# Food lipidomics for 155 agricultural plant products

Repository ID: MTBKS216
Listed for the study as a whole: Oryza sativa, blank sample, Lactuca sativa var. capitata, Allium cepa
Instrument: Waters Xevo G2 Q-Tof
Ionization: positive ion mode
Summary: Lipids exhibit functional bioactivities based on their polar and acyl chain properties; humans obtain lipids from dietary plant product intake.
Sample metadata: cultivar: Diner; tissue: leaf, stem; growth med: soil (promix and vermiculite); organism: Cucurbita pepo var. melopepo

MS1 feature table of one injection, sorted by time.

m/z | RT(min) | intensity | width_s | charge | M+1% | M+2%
280.267 | 1.30 | 3.3e2 | 1 | - | - | -
476.274 | 1.31 | 9.9e2 | 5 | - | - | -
618.422 | 1.31 | 3.4e2 | 2 | - | - | -
129.108 | 1.31 | 3.3e2 | 2 | - | - | -
129.103 | 1.31 | 4.9e2 | 1 | - | - | -
1283.368 | 1.31 | 4.8e2 | 1 | - | - | -
170.129 | 1.32 | 9.3e2 | 1 | - | - | -
190.954 | 1.32 | 1.1e3 | 2 | - | - | -
197.001 | 1.32 | 6.1e2 | 2 | - | - | -
298.271 | 1.32 | 5.2e2 | 2 | - | - | -
1288.319 | 1.32 | 3.2e2 | 2 | - | - | -
188.958 | 1.33 | 7.5e2 | 1 | - | - | -
280.261 | 1.33 | 6.1e2 | 3 | - | - | -
167.034 | 1.33 | 3.5e2 | 3 | - | - | -
962.013 | 1.33 | 6.7e2 | 2 | - | - | -
267.171 | 1.33 | 4.2e2 | 2 | - | - | -
197.005 | 1.33 | 3.5e2 | 2 | - | - | -
391.282 | 1.33 | 3.4e2 | 3 | - | - | -
300.287 | 1.34 | 4.0e2 | 2 | - | - | -
182.990 | 1.35 | 5.1e2 | 3 | - | - | -
962.503 | 1.35 | 5.2e2 | 3 | - | - | -
962.761 | 1.35 | 4.0e2 | 2 | - | - | -
520.333 | 1.35 | 3.6e2 | 10 | - | - | -
1282.695 | 1.37 | 1.1e3 | 2 | - | - | -
1283.019 | 1.37 | 8.9e2 | 5 | - | - | -
962.262 | 1.37 | 1.2e3 | 7 | 1 | 12 | -
316.323 | 1.37 | 6.1e2 | 4 | - | - | -
280.269 | 1.37 | 4.0e2 | 4 | - | - | -
170.132 | 1.37 | 6.2e2 | 3 | - | - | -
618.424 | 1.37 | 3.6e2 | 3 | - | - | -
147.930 | 1.38 | 1.2e3 | 3 | - | - | -
1282.678 | 1.38 | 7.8e2 | 8 | - | - | -
961.734 | 1.38 | 6.6e2 | 1 | - | - | -
961.785 | 1.39 | 3.6e2 | 4 | - | - | -
188.960 | 1.39 | 1.0e3 | 6 | - | - | -
962.021 | 1.39 | 9.6e2 | 3 | - | - | -
476.272 | 1.39 | 7.3e2 | 3 | - | - | -
146.981 | 1.39 | 4.1e2 | 6 | - | - | -
316.287 | 1.40 | 4.3e2 | 2 | - | - | -
348.301 | 1.40 | 1.2e3 | 6 | 1 | 32 | -
